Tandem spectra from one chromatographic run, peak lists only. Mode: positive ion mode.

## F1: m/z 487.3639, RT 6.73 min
487.3580	999
313.2771	128
95.0878	63
277.2156	48
438.2352	47
158.9610	45
233.1195	42
205.1950	39
221.1268	39
273.0156	38
401.1917	38
466.2532	38
476.4439	38
453.9969	36
274.9831	35
314.8724	35
361.9022	35
382.2028	35

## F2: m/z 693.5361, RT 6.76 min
552.5357	999
553.5349	297
550.5198	84
554.5392	66
551.5152	61
300.0569	54
534.5388	52
691.5400	52
612.5242	50
350.3037	46
555.5401	46
619.9714	44
229.9466	41
304.6874	41
690.4251	41
643.0338	40
691.3181	40
327.3062	37

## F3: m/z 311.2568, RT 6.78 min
311.2552	999
199.0772	100
117.9942	91
226.9362	88
270.2907	82
269.0050	76
294.2237	76
272.1377	73
245.0357	68
293.2881	59
266.9013	56
113.0290	53
263.1843	53
264.9732	53
292.1530	53
247.9976	47
308.8992	47

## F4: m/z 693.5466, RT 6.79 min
552.5341	999
553.5414	567
693.5553	359
308.3012	149
550.5422	103
326.3114	76
534.5219	74
266.2859	71
554.5395	71
101.0715	67
535.5425	63
526.0137	60
622.0388	58
361.2181	56
691.5298	51
592.0695	49
481.0560	47
556.7572	47

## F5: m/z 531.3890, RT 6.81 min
531.3885	999
175.1329	172
529.3589	140
314.9960	109
513.3333	103
325.0169	86
82.9440	83
384.7139	83
173.0750	80
326.8850	80
356.2309	80
198.9725	72
108.0869	69
453.1997	69
487.2809	69
88.0399	66
146.0942	63
339.2852	63

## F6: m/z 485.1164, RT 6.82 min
313.2735	999
485.1159	816
465.3747	491
263.0092	308
101.0671	291
191.0660	291
466.3715	283
157.0262	275
345.1395	275
298.0651	225
402.0007	216
417.0634	208
406.1112	200
439.9615	200
462.0860	200
464.8739	183
471.1561	175
227.0323	158

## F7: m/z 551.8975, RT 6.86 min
205.0874	999
244.1709	979
183.1057	754
207.0449	673
506.0694	673
369.3404	612
395.0143	591
398.1657	571
424.2467	571
427.8460	571
326.9415	550
534.1771	550
155.1478	510
237.0343	510
289.0896	510
411.0167	510
198.9731	489
338.2797	489

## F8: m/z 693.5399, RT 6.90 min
552.5370	999
553.5402	329
326.3049	228
550.5216	131
534.5258	123
691.5491	108
121.1033	73
551.5181	73
309.2964	62
411.0226	60
691.4922	60
368.0950	54
211.2175	50
322.3109	47
553.3723	47
554.5480	47
650.5032	47
290.8723	45

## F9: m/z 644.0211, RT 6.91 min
644.0121	999
100.9554	104
638.9067	94
495.1692	88
575.0050	88
113.1325	85
287.1859	85
581.5858	85
586.2344	85
401.0973	72
317.7902	69
520.6070	69
280.2575	66
90.9731	63
120.9867	63
171.0180	63
390.2633	63
577.2250	63

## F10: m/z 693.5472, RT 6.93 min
552.5365	999
553.5394	304
534.5262	192
693.5502	154
323.3150	152
550.5148	125
551.5320	103
554.5473	103
520.2735	80
308.3180	72
420.8911	69
666.2195	69
169.1972	63
552.4297	63
418.1335	60
660.0346	60
650.5208	58
691.4957	58

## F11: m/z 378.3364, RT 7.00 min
378.3351	999
361.1066	128
313.2000	101
250.1398	77
335.2023	65
303.1594	63
355.9640	60
101.9491	58
149.0251	58
242.0536	51
184.0749	46
305.0554	46
359.2382	46
375.2402	46
359.1161	43
360.2490	43
245.9426	39

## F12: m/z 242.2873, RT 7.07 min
242.2873	999
85.1016	240
81.0672	73
207.0690	68
205.0430	54

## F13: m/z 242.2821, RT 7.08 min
242.2852	999
85.1012	151
97.1038	69
198.9856	58
181.1013	55
168.9775	50
201.9408	50
140.0643	42

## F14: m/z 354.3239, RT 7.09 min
331.3061	999
313.2907	263
184.0720	253
147.0803	226
333.3033	188
93.0352	175
338.3336	150
349.2976	147
95.0162	137
77.0051	103
125.1270	96
111.0648	92
85.0462	89
283.9180	89
79.0106	82
332.3217	82
293.2827	75
129.0678	72

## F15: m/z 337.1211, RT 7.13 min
176.0818	999
275.1608	737
195.1083	642
167.1410	595
335.2222	595
335.1097	571
299.2308	523
181.0960	500
260.9296	452
109.1058	404

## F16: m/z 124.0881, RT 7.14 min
124.0876	999
107.0608	148
83.0594	78
109.9439	46

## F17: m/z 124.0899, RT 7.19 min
83.0580	999
116.9725	799

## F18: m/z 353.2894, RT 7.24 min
331.3034	999
313.2936	190
332.3117	188
147.0827	166
117.0758	145
184.0707	123
275.2551	89
314.2983	82
349.3168	78
131.0842	76
292.2267	74
216.7632	69
331.2535	67
77.0027	61
139.0794	61
338.3276	61
343.2845	61
187.1474	58

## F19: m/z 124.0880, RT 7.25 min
124.0878	999
116.9709	60

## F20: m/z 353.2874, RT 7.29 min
331.3042	999
332.3058	360
349.3214	316
131.0891	204
184.0741	156
83.0905	139
117.0745	136
313.2844	129
95.0172	126
125.1326	122
80.9402	116
338.0418	105
75.0224	102
147.0826	102
201.9974	102
351.2950	102
251.2666	99
314.3030	99

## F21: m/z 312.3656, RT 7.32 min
312.3669	999
80.0232	97
186.8835	94
274.0054	94
223.1681	91
193.0921	73
284.9268	67
133.1013	64
293.2656	64
112.1209	61
261.7266	61

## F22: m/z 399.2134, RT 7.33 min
399.2092	999
359.2448	127
387.0139	109
367.0045	84
378.0069	79
228.9767	71
348.7094	69
311.2757	67
369.0174	67
381.1851	63
172.9759	61
357.9940	59
378.2619	59
178.1149	54
331.0527	54
264.2690	52
371.9138	52
286.7487	50

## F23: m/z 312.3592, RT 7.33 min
312.3620	999
284.9309	95
236.8861	77
310.3578	77
248.9989	65
293.2856	59
105.0299	56

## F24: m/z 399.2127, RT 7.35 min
399.2115	999
347.9917	132
387.0005	126
367.0063	110
389.2715	98
390.0255	98
297.9707	92
360.9889	92
338.9403	89
339.0309	86
355.9985	86
377.9969	86
109.0898	83
369.0973	83
191.1029	80
315.3102	80
377.9311	80
156.1437	77

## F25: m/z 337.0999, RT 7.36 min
337.1029	999
294.3442	105
329.2888	99
300.9270	87
154.1218	59
214.8755	59
196.8640	56
251.2036	56
331.2132	54
308.9026	46
184.0669	43
123.1162	41
185.8889	41
335.1856	41
335.2519	41

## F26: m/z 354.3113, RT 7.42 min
331.3028	999
313.2957	452
349.3130	196
135.0833	170
95.0157	168
117.0735	149
131.0885	149
75.0255	107
212.1422	99
225.2073	95
114.0296	90
184.0563	88
350.3143	88
111.1189	80
313.1930	78
97.0605	73
334.1123	71
149.1024	66

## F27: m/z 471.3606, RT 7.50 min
471.3666	999
200.9577	145
150.0486	98
254.9821	90
326.6584	73
469.3438	70
454.0568	67
468.3593	62
279.8096	53
162.9073	50
235.9676	48
297.8580	48
341.2450	48
384.9998	48

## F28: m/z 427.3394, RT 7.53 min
427.3399	999
75.0463	70
334.3117	70
226.9564	61
142.9985	58
220.9375	58
134.0586	54
221.0114	54
389.2681	54
389.3428	54
149.0446	49
225.2234	49
425.3310	49
357.1447	47
359.2196	47
425.2823	44
126.0322	42
190.0766	42

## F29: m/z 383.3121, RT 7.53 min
383.3140	999
271.1361	76
97.0623	63
302.1920	63
142.9391	61
264.2671	61
324.2505	61
341.1692	58
322.3047	56
366.3528	53
279.1101	51
310.3124	46
368.3721	43
80.9469	40

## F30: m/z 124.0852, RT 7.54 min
124.0868	999
118.9540	37

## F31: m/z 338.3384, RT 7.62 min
141.1695	999
293.1594	756
95.0810	702
202.8693	702
233.0629	675
336.1779	675
295.9128	648
171.0614	567
338.3403	567
132.9658	540
212.0902	459
270.8752	459
270.9787	432

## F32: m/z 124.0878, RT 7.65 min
124.0864	999
124.0620	69
124.0364	52
123.0881	50

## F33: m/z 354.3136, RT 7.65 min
331.3064	999
313.2821	130
184.0683	118
99.0626	112
332.3176	112
117.0739	107
332.2899	107
314.2849	101
336.2903	89
184.8872	86
131.0874	78
135.0848	78
333.2954	78
97.0993	75
101.0533	75
79.0136	72
83.0824	72
80.9493	69

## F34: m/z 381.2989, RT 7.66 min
381.2963	999
338.3383	189
124.0861	95
360.2955	77
82.9454	74
111.1149	74
168.0384	71
170.1572	71
360.0277	62
337.9478	59
95.0871	56
163.1465	56
165.0897	53
243.0695	53
360.3393	50

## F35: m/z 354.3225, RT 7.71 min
331.3036	999
354.3210	443
349.3144	176
313.2957	159
147.0886	154
332.3072	143
131.0892	95
95.0169	93
125.1341	82
75.0269	77
145.1009	77
93.0370	68
117.0685	63
77.0057	60
331.2660	58
90.9775	57
181.1339	55
149.1059	52

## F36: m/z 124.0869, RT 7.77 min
124.0870	999
84.0624	26

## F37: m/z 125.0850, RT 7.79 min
125.0814	999
83.0597	307
115.9641	288
120.9787	278
84.9597	192
84.0457	182
101.9452	182
102.9588	182
116.9708	163

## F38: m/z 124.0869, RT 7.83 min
124.0868	999
123.0915	159
124.0511	51
124.4875	26
123.6736	22
124.5274	22

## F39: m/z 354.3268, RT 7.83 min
331.3032	999
313.2919	248
349.3065	193
332.3098	190
337.0078	89
121.0383	77
117.0735	75
75.0269	73
99.0606	71
77.0017	66
173.1347	66
331.1995	66
333.3065	66
93.0680	58
120.9911	58
181.1440	58
284.8045	58
295.2805	58

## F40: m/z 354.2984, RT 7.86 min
331.3009	999
332.3062	524
77.0061	448
95.0160	326
75.0235	181
90.9760	178
117.0760	148
349.2865	148
131.0764	122
313.2866	119
331.2438	119
205.1574	102
259.2125	96
85.0418	92
161.0958	92
145.1050	89
148.0788	89
112.0632	86

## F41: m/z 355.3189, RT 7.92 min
331.3045	999
77.0029	210
313.2957	205
131.0881	151
95.0152	129
355.3184	126
353.2873	119
332.3067	116
117.0719	106
351.3349	89
85.1030	87
333.3129	79
161.1144	74
220.9339	74
314.2917	74
80.9467	72
147.0837	72
310.3035	67

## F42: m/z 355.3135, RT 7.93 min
331.3026	999
332.3018	191
313.2966	189
131.0894	168
353.2800	158
77.0072	150
95.0146	119
332.3376	119
85.0425	106
117.0675	104
175.1344	91
334.3179	88
99.0681	85
105.0319	83
328.9032	83
307.1679	80
353.2267	80
314.2944	78

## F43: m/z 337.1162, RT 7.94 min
297.6917	999
279.1301	638
335.1965	638
335.3151	574
121.0941	531
168.8703	510
159.9470	468
327.9216	425
80.9429	404
326.9145	340

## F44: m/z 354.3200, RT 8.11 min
331.3051	999
354.3202	564
117.0729	231
147.0822	221
313.2945	221
349.3170	212
77.0056	202
332.3009	141
131.0877	118
314.2952	98
295.2817	88
95.0178	86
331.2330	84
75.0261	82
273.1212	82
97.1003	80
115.0351	80
113.0506	67

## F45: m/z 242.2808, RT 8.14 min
184.8867	999
97.1045	848
228.8891	727
220.0484	636
113.0579	575
74.9278	515
196.9617	515

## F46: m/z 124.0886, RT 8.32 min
124.0857	999
123.0913	203
123.9614	25

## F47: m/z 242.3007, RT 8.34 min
85.0982	999
177.9859	999
115.9638	845
233.9053	768

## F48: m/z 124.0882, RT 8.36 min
124.0870	999
116.9733	40
102.1183	23
110.0762	20
83.0617	17

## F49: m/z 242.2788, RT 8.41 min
184.8870	999
101.0946	456
224.0790	456
90.9790	333
185.8873	280

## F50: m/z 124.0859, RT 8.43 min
124.0875	999
84.0784	11
116.1111	11
116.9717	8

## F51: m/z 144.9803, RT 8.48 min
121.9663	999
144.9831	386
131.9601	241
117.9595	133
122.9689	76
116.9700	59
123.9698	49

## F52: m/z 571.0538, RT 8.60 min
571.0574	999
342.7697	246
200.9527	236
184.8885	202
305.8542	136
568.5720	136
186.1258	119
82.9424	106
226.9507	96
302.3018	96
328.9821	90
190.9055	86
569.4737	86
458.7894	83
476.7876	83
526.8470	83
117.9604	73
157.1045	73

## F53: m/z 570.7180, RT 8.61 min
570.7216	999
252.8662	59
336.9203	55
184.8886	52
200.9476	52
353.7928	51
308.9688	47
203.0802	43
320.8592	43
243.9368	40
405.1969	40
432.8694	40
447.3159	39
476.8421	38
254.9741	35
285.2410	35
346.7795	35
494.3121	35

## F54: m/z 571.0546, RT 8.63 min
571.0529	999
81.0295	97
354.7947	79
140.0706	58
336.9223	58
176.1353	56
233.1069	53
293.0734	53
404.9595	51
411.0013	51
190.8973	50
200.9289	50
527.9900	50
279.1433	48
568.3878	48
137.1360	46
158.9649	46
330.2258	46

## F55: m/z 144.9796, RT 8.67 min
121.9662	999
131.9617	136
83.0711	26
123.9639	25
132.9093	22

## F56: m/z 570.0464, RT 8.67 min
184.8900	999
346.7839	601
252.8881	465
389.2550	465
284.8164	443
200.9492	409
566.7928	409
245.0853	386
495.9462	352
478.9800	329
317.8463	318
84.0792	307
401.7230	307
244.7863	284
321.8678	284
549.4782	284
162.0697	261
262.9166	261

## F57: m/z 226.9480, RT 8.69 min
90.9757	999
158.9646	189
182.9011	98
145.9469	72
220.8996	72
149.1348	69
187.0991	57
126.0509	54
129.9516	54
186.9766	50

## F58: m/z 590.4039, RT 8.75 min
587.5476	999
590.4079	879
588.5507	758
284.8097	144
547.6642	141
90.9776	137
320.8668	134
252.8757	127
386.7456	127
388.8587	124
588.3810	124
544.6616	117
264.8616	114
302.8147	111
80.9468	107
588.4681	107
233.1712	101
361.9849	101

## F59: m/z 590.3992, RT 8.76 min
590.4027	999
587.5451	544
588.5505	346
252.8751	172
184.8876	128
352.7974	115
81.0297	107
388.8553	87
242.8508	85
279.0682	78
353.7946	78
284.8170	76
518.9982	72
226.9514	70
420.0534	70
586.9943	63
186.9611	57
516.8397	57

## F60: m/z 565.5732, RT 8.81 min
310.3105	999
565.5656	892
282.2777	562
300.3107	295
563.3630	208
184.8915	206
226.9499	183
309.3276	180
311.3141	180
281.2945	173
327.3357	140
281.6981	125
362.9178	122
283.2854	117
340.7923	92
299.2946	76
252.8729	71
347.7839	71

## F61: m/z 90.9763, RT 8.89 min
88.0016	999

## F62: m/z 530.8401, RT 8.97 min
226.9531	999
184.8870	150
424.7389	107
352.8001	99
223.9560	94
190.9031	92
226.8800	89
188.8840	86
346.7944	76
466.0389	69
256.9510	66
337.0993	64
210.9072	58
302.8307	56
427.7477	56
158.9600	53
201.9732	53
362.9355	53

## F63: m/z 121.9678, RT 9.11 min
121.9663	999
118.0233	100

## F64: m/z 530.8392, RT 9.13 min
226.9525	999
90.9763	558
158.9631	344
190.9025	235
294.9356	207
192.9027	165
128.0881	137
346.7912	128
80.9494	125
90.9994	122
209.9124	119
446.7079	113
191.8981	110
184.8853	100
133.0774	91
292.1689	88
190.9736	82
120.9876	79

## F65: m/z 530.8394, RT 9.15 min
226.9531	999
90.9768	238
190.8977	188
158.9651	186
184.8893	107
163.0598	99
362.9275	89
393.7857	89
191.9091	86
529.3391	81
260.1342	73
82.9438	68
241.9135	68
326.9751	68
369.7991	68
90.9519	65
196.8691	65
226.9169	65

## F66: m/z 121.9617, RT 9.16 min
121.9649	999
122.0950	270

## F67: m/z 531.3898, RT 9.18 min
226.9520	999
531.3951	906
158.9630	182
284.8151	113
190.9013	98
326.8795	95
90.9730	77
134.9919	77
137.0533	74
363.7896	74
329.2208	72
258.9086	67
495.3081	67
280.9104	64
510.3321	64
140.0679	62
362.9225	59
490.9923	59

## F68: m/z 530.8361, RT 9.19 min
226.9528	999
190.8999	219
158.9605	177
90.9763	118
227.9525	76
468.6861	60
184.8905	58
319.0179	52
192.9047	49
362.9218	49
492.9848	46
401.0025	44
244.9255	43
80.9478	41
230.8768	41
328.8869	41
210.9208	39
133.0848	36

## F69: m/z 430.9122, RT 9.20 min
226.9515	999
158.9630	290
429.3178	174
90.9771	158
429.2850	92
296.8665	82
428.2973	81
184.8921	79
227.8740	66
252.8777	59
362.9256	59
428.2001	57
97.1035	53
221.0312	46
268.1455	42
81.0104	40
148.9435	39
209.9175	39

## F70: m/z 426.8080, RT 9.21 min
90.9762	999
226.9561	238
184.8902	179
158.9627	141
258.8909	141
354.3351	95
208.8939	92
191.9097	69
144.9970	67
153.0333	64
249.9705	64
425.0742	64
362.9710	61
153.1251	59
182.9001	54
289.0383	54
208.9162	49
175.9724	46

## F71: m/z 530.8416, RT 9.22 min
226.9530	999
90.9764	337
190.9052	221
158.9662	171
210.9136	116
311.6787	96
132.9892	90
284.8166	90
316.9565	87
492.9865	81
228.9646	75
487.9713	75
80.9472	73
140.0652	73
162.9023	73
393.4779	73
135.0051	67
203.0611	64

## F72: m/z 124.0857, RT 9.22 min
124.0869	999
83.0595	16

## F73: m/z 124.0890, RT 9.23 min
124.0864	999
83.0602	13

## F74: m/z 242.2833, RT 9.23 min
242.2869	999
85.1008	143
233.9001	100
153.0852	71
151.9854	44
115.9651	37

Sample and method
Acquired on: impact
Sample: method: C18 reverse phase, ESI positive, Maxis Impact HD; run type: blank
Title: Malawi Legume Study
